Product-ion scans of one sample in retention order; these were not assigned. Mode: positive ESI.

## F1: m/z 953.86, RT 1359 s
Weak (below 5%): 465.46 604.69 679.68 680.86 693.60 922.87
Medium (5-25%): 603.49 630.60 729.62 730.75 921.85
Strong (25-60%): 629.52 712.63
Very strong (above 60% of base peak): 711.63

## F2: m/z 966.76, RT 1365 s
Weak (below 5%): 389.28 431.35 487.54 621.60 631.08 671.46 673.65 863.44 931.33
Medium (5-25%): 449.40 639.47
Strong (25-60%): 657.48 881.75
Very strong (above 60% of base peak): 899.71

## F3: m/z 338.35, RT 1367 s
Weak (below 5%): 151.07 153.03 170.04 177.05 198.06 254.32 265.28
Medium (5-25%): 148.95 226.10 240.25 268.29 282.33
Very strong (above 60% of base peak): 303.35 321.31

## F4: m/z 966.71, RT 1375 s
Weak (below 5%): 431.35 481.47 671.64 685.39 689.52 711.56 913.64 931.71
Medium (5-25%): 449.46 621.68 639.63
Strong (25-60%): 657.63 881.73
Very strong (above 60% of base peak): 899.67

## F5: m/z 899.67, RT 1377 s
Medium (5-25%): 289.09 329.18 387.43 431.44 449.38 479.69 495.45 513.41 515.40 864.21
Strong (25-60%): 621.55 657.47
Very strong (above 60% of base peak): 639.53 881.71

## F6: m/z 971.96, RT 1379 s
Weak (below 5%): 712.72 725.68 726.79 747.45 785.73 921.82 922.88
Medium (5-25%): 729.62 730.64 939.84 940.81
Strong (25-60%): 954.91
Very strong (above 60% of base peak): 953.85

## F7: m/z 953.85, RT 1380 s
Weak (below 5%): 597.67 693.62 707.90 925.78
Medium (5-25%): 603.66 630.69 679.56 730.61 921.79 922.88
Strong (25-60%): 629.65 712.70 729.63
Very strong (above 60% of base peak): 711.60

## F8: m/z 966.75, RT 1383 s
Weak (below 5%): 515.48 573.49 689.43 863.88 931.63
Medium (5-25%): 431.25 449.44 621.56 671.63 913.85
Strong (25-60%): 639.52 657.59 881.69
Very strong (above 60% of base peak): 899.71

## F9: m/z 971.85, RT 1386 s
Weak (below 5%): 711.66 725.74 726.78 785.68 921.82 922.93
Medium (5-25%): 729.60 730.59 939.84 940.95
Strong (25-60%): 954.89
Very strong (above 60% of base peak): 953.82

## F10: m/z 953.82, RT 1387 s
Weak (below 5%): 597.73 603.64 693.73 707.82 922.84 925.79
Medium (5-25%): 630.58 679.52 729.64 730.69 921.92
Strong (25-60%): 629.57 712.64
Very strong (above 60% of base peak): 711.59

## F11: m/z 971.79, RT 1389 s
Weak (below 5%): 711.62 725.76 730.77 921.81 922.76 927.69
Medium (5-25%): 729.60 939.88 940.93
Strong (25-60%): 954.90
Very strong (above 60% of base peak): 953.85

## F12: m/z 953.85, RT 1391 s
Weak (below 5%): 465.66 603.53 679.66 693.65 697.61 707.70 708.65 730.68
Medium (5-25%): 630.63 712.66 921.88
Strong (25-60%): 629.57 729.59
Very strong (above 60% of base peak): 711.62

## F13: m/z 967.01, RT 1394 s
Weak (below 5%): 431.36 513.51 575.72 603.40 630.24 656.90 900.27 913.76
Medium (5-25%): 449.36 621.56 639.55
Strong (25-60%): 657.53 881.70
Very strong (above 60% of base peak): 899.55

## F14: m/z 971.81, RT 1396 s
Weak (below 5%): 711.62 725.69 726.83 730.63 747.69 785.62 904.03 921.88 922.79
Medium (5-25%): 729.62 939.89 940.95
Strong (25-60%): 954.92
Very strong (above 60% of base peak): 953.86

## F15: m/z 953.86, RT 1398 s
Weak (below 5%): 465.52 597.54 603.48 693.61 697.52 922.86
Medium (5-25%): 630.58 679.60 730.66 921.85
Strong (25-60%): 629.53 712.61 729.65
Very strong (above 60% of base peak): 711.63

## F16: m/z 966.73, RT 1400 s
Weak (below 5%): 389.39 431.34 631.27 671.31 685.63 913.85 931.49
Medium (5-25%): 449.42 621.56 639.56 711.73
Strong (25-60%): 657.57 881.71
Very strong (above 60% of base peak): 899.66

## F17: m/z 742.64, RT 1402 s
Weak (below 5%): 349.03 389.50 407.65 461.28 479.42 531.27 621.63 643.71 674.95 702.66
Medium (5-25%): 449.43 639.58
Strong (25-60%): 675.61
Very strong (above 60% of base peak): 657.57

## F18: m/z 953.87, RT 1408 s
Weak (below 5%): 545.51 693.58 697.63 707.83 729.10
Medium (5-25%): 603.51 630.61 679.58 712.64 730.66 921.80
Strong (25-60%): 629.62 729.71
Very strong (above 60% of base peak): 711.61

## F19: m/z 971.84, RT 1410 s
Weak (below 5%): 711.76 725.95 726.77 921.86 923.08 940.98
Medium (5-25%): 729.64 730.65 939.89
Strong (25-60%): 954.96
Very strong (above 60% of base peak): 953.86

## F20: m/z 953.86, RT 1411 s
Weak (below 5%): 597.71 603.52 679.58 697.55 903.98 909.86 922.86
Medium (5-25%): 630.67 730.67 921.78
Strong (25-60%): 629.59 712.59 729.67
Very strong (above 60% of base peak): 711.61

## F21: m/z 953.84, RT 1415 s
Weak (below 5%): 465.20 603.65 661.81 679.53 707.79 708.69
Medium (5-25%): 630.55 730.72 921.69 922.60
Strong (25-60%): 629.64 712.69 729.59
Very strong (above 60% of base peak): 711.60

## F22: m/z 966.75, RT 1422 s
Weak (below 5%): 293.35 389.33 431.23 567.61 621.52 671.58 685.60 913.80 931.69
Medium (5-25%): 449.36 639.57
Strong (25-60%): 657.49 881.79
Very strong (above 60% of base peak): 899.68

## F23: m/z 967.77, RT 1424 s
Weak (below 5%): 413.42 430.44 431.36 639.66
Medium (5-25%): 449.29 450.38 640.58 657.54 690.55 711.71 914.60
Strong (25-60%): 658.54 882.67
Very strong (above 60% of base peak): 900.61

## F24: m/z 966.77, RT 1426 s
Weak (below 5%): 389.36 481.39 685.48 689.80 913.89 931.25 931.88
Medium (5-25%): 449.31 621.66 639.53 671.47
Strong (25-60%): 657.57 881.69
Very strong (above 60% of base peak): 899.57

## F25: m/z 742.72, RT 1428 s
Weak (below 5%): 265.32 389.43 443.35 450.40 531.29 595.54 621.41 676.73
Medium (5-25%): 461.41 639.53 658.64
Strong (25-60%): 449.31
Very strong (above 60% of base peak): 657.52 675.47

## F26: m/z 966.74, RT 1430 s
Weak (below 5%): 431.37 513.47 515.25 671.68 673.61 685.59 689.64 914.00
Medium (5-25%): 449.39 621.58 639.60
Strong (25-60%): 657.47 881.64
Very strong (above 60% of base peak): 899.60

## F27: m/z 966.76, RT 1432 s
Weak (below 5%): 331.35 389.30 431.47 573.44 673.71 689.55 863.86 881.13
Medium (5-25%): 449.44 621.58 639.47
Strong (25-60%): 657.48 881.75
Very strong (above 60% of base peak): 899.60

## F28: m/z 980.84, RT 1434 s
Weak (below 5%): 331.34 389.36 431.43 531.35 877.79
Medium (5-25%): 429.37 513.42 621.58
Strong (25-60%): 449.27 639.57 657.54 699.73 895.74
Very strong (above 60% of base peak): 913.65

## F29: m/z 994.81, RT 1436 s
Medium (5-25%): 331.31 685.66 881.57 891.41 899.73 926.99 945.86
Strong (25-60%): 621.59 713.58
Very strong (above 60% of base peak): 449.35 639.61 657.50 909.77 927.78

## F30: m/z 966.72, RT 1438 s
Weak (below 5%): 431.38 481.23 621.60 631.44 685.67 689.58 863.71 913.72 931.51
Medium (5-25%): 449.31
Strong (25-60%): 639.50 657.48 881.68
Very strong (above 60% of base peak): 899.58

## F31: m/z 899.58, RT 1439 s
Weak (below 5%): 373.11 425.49 455.70 461.10 479.58 685.48
Medium (5-25%): 313.28 431.39 449.38 621.59
Strong (25-60%): 515.47 639.47 657.60
Very strong (above 60% of base peak): 881.73

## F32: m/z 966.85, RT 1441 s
Weak (below 5%): 431.29 531.54 671.52 673.60 685.54 689.49 913.76 931.55
Medium (5-25%): 449.30 621.53 639.57
Strong (25-60%): 657.53 881.75
Very strong (above 60% of base peak): 899.61

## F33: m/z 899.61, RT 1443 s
Weak (below 5%): 331.27 387.27 403.38 497.47 845.84
Medium (5-25%): 449.28 515.47 603.57 621.49 657.64 685.74 863.59
Strong (25-60%): 639.54
Very strong (above 60% of base peak): 881.70

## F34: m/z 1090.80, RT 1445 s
Weak (below 5%): 443.48 449.27 461.44 621.59 969.71 987.03
Medium (5-25%): 639.49 657.50 987.81 1023.58
Very strong (above 60% of base peak): 1005.69 1072.65

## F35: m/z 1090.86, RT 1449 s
Weak (below 5%): 443.43 449.35 461.46 621.52 969.64
Medium (5-25%): 639.58 657.50 987.72 1023.60
Very strong (above 60% of base peak): 1005.69 1072.68

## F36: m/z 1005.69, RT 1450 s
Medium (5-25%): 387.36 479.45 497.31 559.70 577.70 585.60 595.55 657.57 951.70
Strong (25-60%): 603.55 969.69
Very strong (above 60% of base peak): 621.54 639.61 987.73

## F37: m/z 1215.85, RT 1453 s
Medium (5-25%): 479.57 497.50 559.53 585.51 639.66 895.79 923.86 1197.97
Strong (25-60%): 603.52 941.81 959.89
Very strong (above 60% of base peak): 621.50 877.69 1215.89

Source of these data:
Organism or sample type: Celastrus orbiculatus
Acquired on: Thermo LTQ
Data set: 20200424 Celastrace orbiculatus CBNU
Keywords: Dihydroagarofuran
